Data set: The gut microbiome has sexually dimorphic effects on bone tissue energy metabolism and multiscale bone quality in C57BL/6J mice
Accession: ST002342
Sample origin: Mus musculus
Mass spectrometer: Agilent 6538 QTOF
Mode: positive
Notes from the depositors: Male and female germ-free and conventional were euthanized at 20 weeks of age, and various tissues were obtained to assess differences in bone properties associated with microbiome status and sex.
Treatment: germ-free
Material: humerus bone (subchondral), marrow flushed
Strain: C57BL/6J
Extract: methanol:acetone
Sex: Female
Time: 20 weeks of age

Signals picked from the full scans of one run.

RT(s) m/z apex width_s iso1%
295 704.409 2.3e4 10 66
295 307.108 1.4e4 7 -
295 137.073 1.2e4 12 -
295 582.252 1.1e4 7 -
296 132.075 7.3e5 10 5
296 120.078 3.9e5 11 9
296 170.028 1.0e5 8 -
296 154.056 9.6e4 7 -
296 136.045 8.8e4 8 -
296 103.053 7.4e4 11 15
296 332.198 5.4e4 10 13
296 266.193 2.6e4 12 -
296 473.140 2.4e4 25 -
296 789.433 2.1e4 10 35
296 288.174 2.0e4 11 -
296 285.124 2.0e4 5 -
296 392.165 1.0e4 11 -
297 136.074 1.2e5 10 -
297 376.187 7.4e4 8 16
297 123.042 5.6e4 10 -
297 310.218 4.3e4 12 -
297 165.050 4.3e4 10 -
297 208.112 3.6e4 7 -
297 166.083 2.9e4 11 -
297 119.048 2.9e4 10 -
297 203.135 2.7e4 7 -
297 107.045 2.0e4 11 -
297 387.277 1.9e4 10 -
297 118.082 1.9e4 10 -
297 182.080 1.9e4 10 -
297 147.041 1.8e4 10 -
297 176.159 1.5e4 11 -
297 131.046 1.1e4 11 -
297 250.163 1.0e4 8 -
299 354.244 4.9e4 7 -
299 129.098 2.1e4 5 -
299 192.155 1.6e4 18 -
299 133.028 1.2e4 7 -
299 226.043 1.1e4 11 -
300 100.109 1.1e5 31 6
